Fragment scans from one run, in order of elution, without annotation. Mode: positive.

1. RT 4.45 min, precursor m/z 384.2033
m/z = 102.1071; 105.0714; 110.0748; 111.0437; 113.0667; 118.0268; 120.0825; 133.0887; 148.0793; 156.1336; 164.0692; 166.0846; 175.0924; 178.1236; 180.0999; 186.0112; 192.0719; 205.1301; 207.0511; 208.0973; 209.0608; 211.1439; 212.1226; 233.0526; 240.1228; 266.1628; 267.1398; 286.0499; 287.1457; 301.1621; 336.1593; 374.2054; 381.6959; 382.1213; 382.2075; 384.1989
RA = 23; 34; 31; 23; 24; 21; 28; 30; 34; 34; 30; 46; 29; 30; 30; 22; 26; 22; 22; 32; 23; 23; 32; 22; 54; 22; 22; 28; 27; 26; 29; 33; 41; 27; 22; 100

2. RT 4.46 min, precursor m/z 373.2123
m/z = 89.0613; 102.0649; 121.0825; 121.1022; 123.9935; 133.0841; 134.0456; 148.0748; 149.1061; 154.0772; 156.0790; 160.0463; 161.0607; 173.0874; 177.1185; 182.1708; 183.1756; 185.1312; 187.0890; 201.1214; 206.0083; 213.1096; 215.1603; 245.0982; 248.1087; 261.1279; 263.1425; 281.0493; 284.1201; 307.9845; 329.1154; 332.2236; 335.0160; 353.1180; 356.0975
RA = 49; 40; 53; 41; 44; 100; 47; 40; 39; 44; 39; 45; 44; 40; 57; 51; 39; 48; 84; 55; 41; 39; 63; 60; 53; 44; 43; 39; 38; 47; 42; 45; 40; 39; 39

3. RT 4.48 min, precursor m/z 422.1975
m/z = 98.0621; 110.0717; 111.0716; 120.0818; 136.0757; 155.0735; 156.0760; 156.1162; 157.1070; 166.0583; 170.1095; 174.0939; 187.1206; 188.0694; 188.0908; 198.1357; 201.0683; 202.1211; 203.1264; 205.1000; 210.1139; 212.1162; 235.1137; 236.1211; 237.1223; 243.1104; 251.0723; 255.1575; 257.1395; 259.1466; 295.1664; 331.1692; 355.1917; 357.2075; 382.1575; 420.2467
RA = 21; 78; 20; 100; 66; 20; 33; 20; 26; 19; 46; 19; 22; 29; 22; 28; 18; 28; 22; 28; 20; 19; 52; 19; 48; 34; 19; 38; 28; 19; 21; 19; 23; 19; 23; 35

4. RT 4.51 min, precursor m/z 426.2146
m/z = 93.0423; 117.0506; 120.0842; 133.0822; 136.0754; 148.0111; 148.1078; 163.1157; 180.0629; 181.1003; 187.1381; 195.0957; 201.0938; 210.1112; 224.0618; 230.1456; 245.0717; 264.0915; 276.1920; 279.0569; 279.1133; 295.1991; 303.1721; 307.1306; 313.0777; 313.1445; 331.1736; 347.1672; 348.1789; 349.2553; 372.0990; 391.1983; 392.1916; 393.2060; 409.6703; 426.2138
RA = 10; 10; 20; 12; 18; 9; 9; 9; 9; 9; 11; 14; 9; 12; 9; 9; 10; 9; 12; 13; 15; 11; 19; 9; 10; 9; 10; 9; 10; 10; 11; 10; 11; 12; 9; 100

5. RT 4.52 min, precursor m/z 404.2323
m/z = 115.0850; 133.0856; 145.0207; 159.0953; 161.0676; 161.0923; 163.0235; 166.0858; 173.1273; 174.0695; 177.1120; 180.1024; 189.0408; 196.0871; 218.1053; 227.1084; 233.0706; 240.1108; 244.1316; 249.1557; 262.1180; 270.1393; 271.0594; 271.1336; 277.0981; 284.1385; 293.1417; 295.0966; 321.1227; 322.1328; 343.2007; 359.1759; 381.1488; 381.1943
RA = 34; 100; 36; 48; 44; 41; 50; 32; 37; 61; 71; 61; 37; 52; 37; 36; 69; 52; 39; 36; 59; 39; 33; 34; 43; 32; 41; 33; 40; 36; 37; 39; 31; 86

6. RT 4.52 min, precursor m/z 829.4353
m/z = 147.0694; 160.0827; 180.1002; 182.0850; 217.0861; 229.0252; 252.1201; 255.1052; 260.1525; 311.2023; 338.1740; 354.7823; 367.1806; 377.1467; 377.2123; 404.4767; 414.2534; 435.2057; 467.7044; 482.1265; 494.2770; 498.0449; 516.1549; 532.3478; 536.9117; 537.2526; 558.9844; 572.2493; 579.1123; 628.6324; 632.1841; 639.2216; 647.2634; 747.9905; 827.4377; 829.4426
RA = 8; 8; 8; 8; 8; 7; 8; 8; 10; 8; 9; 9; 8; 8; 8; 9; 8; 8; 8; 10; 8; 9; 9; 9; 8; 8; 9; 15; 9; 8; 8; 9; 8; 8; 11; 100

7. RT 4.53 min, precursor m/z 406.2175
m/z = 108.0440; 110.0745; 120.0416; 120.0817; 121.0783; 122.0733; 129.1040; 130.0678; 132.1013; 133.0859; 134.0895; 136.0764; 144.0800; 144.1266; 145.0175; 164.0692; 165.0574; 166.0493; 166.0927; 173.1279; 175.0808; 180.1059; 198.1160; 203.1183; 215.1389; 234.0759; 245.0656; 270.1725; 339.2112; 340.2136; 343.1420; 371.1528; 391.1955; 392.1388; 404.2025; 406.2137
RA = 7; 9; 5; 15; 8; 5; 12; 6; 5; 14; 6; 11; 8; 5; 10; 6; 9; 6; 8; 7; 6; 5; 7; 8; 7; 7; 8; 8; 6; 5; 6; 6; 9; 6; 6; 100

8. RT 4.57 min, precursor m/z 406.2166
m/z = 80.9381; 104.0789; 110.9747; 115.9629; 120.0833; 130.0663; 132.0761; 136.0749; 145.0802; 150.0924; 154.1283; 155.0801; 158.0995; 159.0902; 159.9846; 173.0848; 195.0985; 202.1070; 205.0452; 206.1111; 227.1092; 231.0935; 244.1276; 251.1476; 253.0457; 275.8617; 287.1100; 294.0868; 296.1288; 309.0929; 322.1427; 325.0963; 339.2169; 378.1549; 404.2067; 406.2149
RA = 16; 15; 15; 16; 61; 19; 20; 18; 19; 35; 17; 20; 16; 16; 19; 17; 18; 16; 17; 16; 32; 17; 21; 24; 20; 16; 22; 20; 23; 17; 16; 17; 18; 16; 17; 100

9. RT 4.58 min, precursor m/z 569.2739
m/z = 110.0730; 120.0805; 132.1042; 136.0737; 139.0947; 143.1151; 166.0863; 171.1258; 180.1007; 183.1109; 186.1260; 201.1255; 203.0746; 207.1171; 211.1488; 212.1199; 216.1418; 221.0993; 225.0963; 228.1287; 229.1160; 229.1456; 235.1148; 237.1223; 285.1363; 287.1358; 323.1353; 427.1943; 441.1807; 474.3624; 480.2283; 482.2119; 489.7401; 499.7765; 566.3005; 567.3016
RA = 48; 100; 13; 66; 15; 14; 24; 15; 14; 24; 16; 18; 14; 20; 14; 15; 23; 17; 18; 27; 17; 18; 20; 80; 14; 14; 15; 15; 16; 19; 14; 14; 14; 17; 15; 73

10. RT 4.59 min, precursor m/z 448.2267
m/z = 69.9993; 120.0808; 126.0543; 136.0785; 141.0661; 141.0928; 156.0729; 159.0894; 177.1215; 180.1015; 181.0959; 184.1425; 201.1191; 208.1259; 225.0625; 229.1604; 270.1108; 272.1719; 285.1277; 305.1522; 307.1233; 315.0430; 320.1949; 329.1503; 331.1609; 347.1710; 356.2286; 375.2024; 407.1306; 412.1358; 419.2238; 435.2236; 437.2388; 445.2297; 446.6710; 448.2266
RA = 7; 7; 11; 10; 7; 11; 8; 15; 9; 15; 12; 8; 10; 8; 8; 8; 11; 7; 12; 10; 8; 8; 7; 8; 9; 9; 8; 12; 8; 8; 7; 8; 8; 13; 7; 100

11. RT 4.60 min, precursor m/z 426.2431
m/z = 133.0839; 137.0593; 143.0867; 144.0749; 155.0751; 157.1343; 160.9917; 177.1134; 187.0909; 189.0789; 218.0896; 229.0837; 233.0690; 236.1335; 238.0892; 238.0974; 240.1056; 259.0889; 261.1208; 276.1091; 277.0969; 284.1288; 308.1692; 359.1836; 367.2526; 372.1048; 385.2067; 403.2114; 419.1750; 424.2183
RA = 69; 85; 53; 98; 42; 73; 47; 81; 45; 44; 47; 61; 55; 51; 47; 45; 66; 70; 43; 45; 55; 75; 72; 56; 43; 49; 44; 100; 45; 47

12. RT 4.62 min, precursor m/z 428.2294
m/z = 110.0697; 120.0830; 133.0873; 137.0819; 143.1188; 144.0764; 155.1119; 157.1343; 165.0600; 174.0667; 177.1118; 180.0986; 185.0824; 189.0407; 197.0872; 203.1027; 211.0629; 239.1179; 251.9841; 295.1079; 297.1316; 303.1234; 304.0231; 321.1289; 338.0753; 341.2294; 361.0168; 412.3076; 426.2180; 428.2276
RA = 12; 12; 16; 10; 8; 12; 8; 11; 8; 9; 8; 12; 9; 8; 7; 7; 8; 8; 7; 7; 8; 8; 12; 8; 8; 9; 7; 7; 12; 100

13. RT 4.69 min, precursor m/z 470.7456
m/z = 95.0902; 107.0811; 110.0701; 120.0803; 129.1049; 136.0756; 144.0722; 156.0764; 162.1261; 163.1313; 185.0959; 187.1018; 199.0832; 199.1095; 205.1218; 213.0855; 227.1111; 256.1505; 314.1227; 316.1588; 330.1343; 332.1315; 379.1640; 393.2041; 396.3162; 400.1186; 407.1872; 432.3460; 452.7267; 460.2282; 461.7408; 462.2428; 462.7449; 468.1879; 469.1939; 470.7442
RA = 23; 14; 25; 18; 12; 20; 11; 11; 27; 10; 11; 11; 9; 10; 10; 13; 9; 10; 9; 11; 11; 9; 10; 10; 9; 10; 10; 25; 10; 11; 86; 28; 15; 13; 14; 100

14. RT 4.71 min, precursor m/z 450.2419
m/z = 102.0602; 110.0708; 120.0821; 121.0857; 133.0866; 143.1214; 146.0623; 159.0926; 166.0853; 170.0618; 177.1127; 182.0828; 188.0730; 189.1637; 191.1195; 201.1171; 212.1172; 219.1515; 223.1313; 226.0783; 238.9612; 240.1425; 247.1431; 261.1245; 277.0887; 290.1297; 325.1748; 326.1714; 331.2195; 371.2149; 372.0143; 425.2140; 426.1914; 447.7397; 448.2310; 450.2395
RA = 8; 11; 49; 10; 19; 11; 10; 9; 14; 8; 8; 8; 16; 8; 11; 10; 9; 19; 8; 13; 11; 8; 9; 11; 10; 11; 9; 10; 9; 8; 8; 9; 8; 12; 16; 100

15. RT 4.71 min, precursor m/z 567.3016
m/z = 95.0508; 110.0704; 120.0809; 125.0749; 129.1048; 133.0866; 136.0766; 155.0711; 156.0752; 166.0627; 177.1096; 181.0857; 185.1210; 195.0863; 199.0923; 200.1018; 209.1012; 213.1095; 214.0885; 215.1448; 233.0749; 238.1192; 243.0901; 261.1298; 263.1327; 280.1184; 284.1251; 287.1397; 301.1563; 437.2394; 481.2586; 564.2941; 564.7753; 564.8053; 565.2964; 567.2979
RA = 20; 28; 35; 18; 36; 49; 20; 22; 24; 19; 27; 30; 19; 21; 19; 22; 25; 20; 21; 21; 26; 19; 19; 20; 20; 22; 24; 22; 21; 19; 27; 20; 22; 21; 20; 100

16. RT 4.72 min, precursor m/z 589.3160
m/z = 110.0733; 133.0869; 144.0791; 159.0868; 164.1081; 177.1184; 195.1208; 197.1277; 201.1240; 215.1399; 217.1103; 233.0724; 242.1472; 255.1599; 261.1582; 268.1619; 277.0930; 309.1683; 310.6900; 322.2131; 323.6981; 324.2023; 349.1827; 365.2430; 379.2320; 380.2461; 388.1581; 393.2139; 433.1983; 437.2484; 463.2442; 507.2744; 586.2996; 586.8026; 587.3214; 589.3106
RA = 6; 11; 8; 6; 6; 7; 6; 6; 6; 12; 10; 7; 20; 16; 7; 7; 7; 6; 10; 17; 7; 11; 8; 7; 9; 8; 6; 8; 6; 13; 6; 7; 11; 24; 10; 100

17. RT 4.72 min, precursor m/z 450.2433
m/z = 120.0814; 132.0875; 136.0784; 144.0776; 148.0376; 150.0946; 155.0807; 159.0867; 168.1039; 170.0672; 177.1114; 180.0989; 188.0710; 205.0951; 210.1101; 214.0509; 227.1035; 233.0655; 235.1237; 242.0997; 243.1274; 251.1378; 282.0800; 298.1743; 303.1755; 316.1485; 323.2317; 331.2122; 367.1538; 377.1389; 389.1927; 397.2335; 409.0388; 447.2286; 448.2247; 450.2407
RA = 48; 9; 14; 14; 13; 9; 14; 15; 11; 16; 13; 10; 14; 22; 20; 9; 9; 12; 13; 9; 12; 10; 12; 11; 10; 9; 13; 11; 9; 14; 9; 10; 10; 9; 19; 100

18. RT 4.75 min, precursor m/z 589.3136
m/z = 120.0800; 133.0851; 137.0588; 144.0740; 177.1177; 180.0994; 217.1152; 225.1551; 229.1542; 242.1514; 243.1283; 268.1665; 287.1753; 297.6870; 305.1567; 310.6962; 311.1965; 318.1380; 322.2138; 322.7153; 323.2072; 324.1988; 336.7032; 364.7381; 365.2423; 366.2261; 374.2238; 379.7426; 437.2344; 564.2816; 577.8740; 586.3021; 586.8041; 587.2949; 587.8115; 589.3104
RA = 7; 14; 5; 6; 12; 6; 12; 7; 7; 7; 9; 12; 5; 12; 8; 8; 6; 6; 6; 5; 7; 10; 6; 7; 8; 5; 6; 7; 10; 7; 6; 17; 33; 10; 12; 100

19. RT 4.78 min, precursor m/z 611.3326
m/z = 133.0855; 155.0722; 173.1336; 177.1122; 185.1649; 199.1022; 217.1062; 217.1331; 229.1160; 233.1649; 243.1232; 244.0966; 261.1280; 287.1430; 305.1107; 305.1628; 343.1598; 344.1723; 345.1819; 349.1885; 382.2168; 393.2172; 437.2314; 460.1144; 466.2380; 470.2652; 471.0938; 471.2668; 486.2626; 586.2927; 591.3043; 608.3182; 608.8156; 609.3279; 609.8235; 611.3272
RA = 12; 4; 3; 3; 4; 3; 3; 5; 3; 3; 3; 4; 3; 4; 5; 5; 3; 6; 13; 5; 3; 5; 6; 4; 4; 8; 4; 3; 10; 4; 5; 8; 8; 15; 6; 100

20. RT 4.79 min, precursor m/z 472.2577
m/z = 110.0743; 120.0831; 126.0428; 129.1020; 130.0645; 133.0893; 134.0914; 144.0752; 167.0706; 169.0976; 171.1187; 173.1315; 177.1116; 181.1120; 209.0783; 209.0987; 210.1133; 249.0899; 298.1525; 307.1411; 309.1664; 321.1108; 330.1731; 338.1159; 345.1815; 346.2086; 359.7003; 368.2732; 374.3764; 382.1119; 391.1829; 423.7092; 469.2360; 470.2394; 470.7455; 472.2558
RA = 6; 7; 6; 8; 12; 9; 7; 14; 30; 8; 6; 6; 9; 6; 15; 19; 8; 6; 6; 8; 7; 6; 7; 6; 16; 7; 6; 6; 7; 7; 7; 7; 21; 12; 8; 100

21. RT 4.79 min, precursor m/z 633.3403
m/z = 120.0796; 129.1028; 133.0868; 136.0803; 137.0588; 169.0785; 171.0849; 180.0984; 199.0932; 200.1355; 228.1349; 229.1085; 229.1477; 266.1468; 274.1444; 277.1377; 301.1233; 305.1508; 371.1641; 393.2074; 437.2377; 454.3587; 467.2274; 481.2635; 510.1303; 520.2456; 562.8119; 608.3160; 608.8211; 612.3102; 630.3335; 630.8290; 631.2940; 631.3422; 631.8263; 633.3409
RA = 12; 11; 21; 13; 9; 15; 12; 14; 14; 15; 10; 11; 11; 10; 11; 10; 14; 16; 11; 9; 12; 9; 14; 16; 10; 11; 10; 12; 11; 14; 22; 22; 12; 20; 11; 100

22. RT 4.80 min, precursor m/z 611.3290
m/z = 120.0831; 129.1035; 131.0775; 133.0851; 173.0756; 173.1285; 177.1098; 187.1102; 217.1006; 233.1663; 243.1349; 244.0937; 261.1342; 271.1184; 306.1565; 327.1371; 343.1606; 344.1692; 345.1790; 349.1780; 393.2084; 419.2321; 433.1928; 437.2348; 438.2484; 470.2630; 471.2654; 481.2594; 486.2669; 487.2641; 525.3026; 608.3176; 608.8215; 609.3221; 609.8219; 611.3269
RA = 6; 5; 3; 9; 4; 6; 3; 4; 6; 3; 5; 4; 3; 3; 4; 3; 6; 12; 7; 5; 8; 3; 3; 5; 3; 11; 6; 7; 8; 8; 3; 15; 13; 6; 4; 100

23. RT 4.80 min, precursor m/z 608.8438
m/z = 111.0477; 120.0830; 129.0597; 133.0864; 155.0705; 166.0859; 177.1107; 215.1421; 217.1093; 223.0871; 229.1558; 230.1365; 243.1301; 244.1268; 256.1042; 261.1339; 265.1310; 277.1001; 305.1526; 305.1809; 329.1771; 330.1509; 331.1853; 343.1638; 344.1752; 345.1784; 347.1919; 349.1860; 350.1943; 393.2098; 437.2441; 465.2360; 470.2628; 481.2676; 525.3034; 586.2890
RA = 25; 25; 30; 61; 27; 31; 31; 25; 72; 32; 30; 27; 28; 28; 24; 53; 28; 28; 40; 41; 25; 27; 26; 56; 51; 54; 25; 100; 27; 41; 100; 27; 49; 26; 33; 28

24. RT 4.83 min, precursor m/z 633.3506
m/z = 89.0613; 111.0459; 131.0715; 133.0856; 134.0925; 136.0770; 137.0596; 155.0673; 159.0921; 169.0975; 173.0797; 177.1122; 199.0919; 205.1008; 215.1404; 228.1235; 229.1560; 230.1527; 239.1472; 261.1297; 283.1458; 287.1468; 301.0678; 301.1172; 305.1605; 341.1598; 343.1625; 349.1836; 375.2024; 393.2059; 437.2430; 608.3235; 630.3336; 630.8304; 631.3242; 631.8420
RA = 29; 45; 32; 48; 24; 25; 24; 30; 34; 23; 41; 58; 31; 21; 39; 21; 52; 23; 21; 31; 26; 33; 27; 32; 25; 25; 21; 48; 33; 25; 60; 37; 100; 89; 61; 25

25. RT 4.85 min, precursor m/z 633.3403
m/z = 111.0439; 129.1085; 132.1004; 133.0856; 137.0572; 138.0591; 153.0554; 159.0969; 173.1410; 177.1124; 197.0997; 200.1373; 201.1189; 215.1358; 217.1083; 229.1528; 261.1303; 269.1359; 273.1201; 287.1461; 305.1539; 334.1686; 343.1645; 349.1761; 374.2451; 393.2072; 435.2197; 437.2330; 481.2562; 525.2786; 569.3119; 608.3144; 630.3278; 630.8339; 631.3282; 633.3387
RA = 6; 3; 3; 12; 3; 3; 3; 5; 3; 3; 3; 3; 3; 3; 5; 3; 5; 3; 3; 4; 8; 3; 8; 9; 3; 5; 4; 7; 5; 4; 4; 3; 19; 30; 9; 100

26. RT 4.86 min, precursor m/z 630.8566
m/z = 110.0720; 111.0456; 129.1060; 133.0864; 136.0746; 155.0706; 169.1299; 173.1292; 177.1142; 187.0862; 199.0977; 201.1270; 215.1384; 217.1047; 228.1291; 235.1235; 238.1307; 239.0872; 243.1225; 261.1291; 287.1513; 305.1559; 321.1131; 331.1714; 359.1622; 393.2043; 415.2030; 419.2115; 423.1630; 437.2336; 453.2266; 462.1492; 481.2619; 484.2438; 525.2820; 608.3200
RA = 27; 31; 36; 100; 46; 41; 37; 56; 71; 31; 61; 27; 29; 57; 42; 31; 27; 32; 44; 41; 47; 46; 30; 28; 27; 71; 29; 29; 31; 56; 37; 28; 56; 29; 47; 27

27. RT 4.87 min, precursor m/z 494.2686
m/z = 107.0482; 113.0637; 116.0698; 120.0807; 125.0382; 128.9988; 129.1057; 133.0889; 141.1036; 144.0791; 145.0179; 151.0199; 164.0872; 166.0949; 175.0985; 177.1097; 189.1241; 201.0738; 201.1202; 240.1025; 247.0983; 249.0990; 304.1625; 327.0753; 345.1474; 349.1762; 373.2561; 395.3062; 424.1875; 430.2228; 435.2302; 461.2030; 491.2651; 491.7709; 492.2517; 494.2690
RA = 7; 5; 5; 8; 6; 5; 7; 6; 5; 10; 5; 5; 6; 7; 6; 17; 8; 7; 6; 5; 5; 5; 5; 5; 6; 5; 5; 5; 5; 5; 5; 6; 9; 9; 9; 100

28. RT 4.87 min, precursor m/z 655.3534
m/z = 133.0875; 137.0623; 155.0684; 166.0865; 177.1117; 187.1416; 189.1227; 210.1068; 217.1074; 226.0745; 243.1220; 259.1174; 266.1501; 279.1576; 287.1423; 294.2297; 305.1477; 320.1579; 325.1928; 327.2127; 375.2017; 394.2083; 431.8116; 437.2209; 437.2492; 441.1721; 468.2494; 472.2458; 481.2760; 485.2410; 529.2634; 547.7384; 652.3322; 652.8465; 653.3332; 655.3519
RA = 22; 7; 16; 12; 9; 9; 10; 8; 7; 7; 9; 7; 7; 7; 9; 7; 8; 8; 7; 11; 7; 7; 7; 10; 10; 8; 8; 7; 8; 8; 7; 7; 19; 19; 18; 100

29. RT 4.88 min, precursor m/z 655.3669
m/z = 103.0533; 113.0597; 133.0861; 137.0588; 142.0412; 155.0684; 166.0914; 169.0680; 177.1100; 185.0942; 199.0960; 200.1459; 222.1408; 256.1443; 303.1549; 305.1533; 331.0855; 331.1724; 349.1773; 358.1184; 367.2337; 391.1771; 393.2080; 430.2096; 437.2379; 463.2575; 481.2628; 506.1689; 525.3012; 546.2742; 565.2668; 630.8332; 636.2955; 652.3417; 652.8423; 653.3321
RA = 20; 26; 88; 22; 23; 44; 20; 21; 54; 22; 28; 21; 22; 22; 21; 37; 21; 27; 23; 21; 22; 22; 23; 22; 32; 28; 24; 26; 31; 31; 21; 25; 23; 100; 88; 29

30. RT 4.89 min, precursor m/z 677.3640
m/z = 120.0849; 130.0621; 133.0863; 136.0801; 159.0900; 177.1158; 181.0403; 199.0931; 217.1053; 243.1232; 247.1004; 261.1291; 263.1025; 270.1273; 285.1697; 289.0396; 305.1541; 349.1825; 350.1274; 373.1886; 393.2052; 437.2331; 481.2585; 482.2641; 505.2838; 506.1916; 525.2876; 525.3011; 526.2894; 554.2523; 674.3571; 674.8631; 675.3394; 675.3510; 675.8530; 677.3633
RA = 5; 6; 10; 5; 5; 5; 5; 5; 5; 5; 6; 10; 4; 5; 4; 5; 8; 8; 6; 5; 6; 7; 8; 10; 4; 5; 7; 5; 5; 5; 13; 14; 6; 6; 8; 100

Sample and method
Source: Homo sapiens
Acquired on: maXis
Study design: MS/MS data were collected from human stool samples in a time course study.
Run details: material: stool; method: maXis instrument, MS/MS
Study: Human Stool Study from Human Stool
Accession: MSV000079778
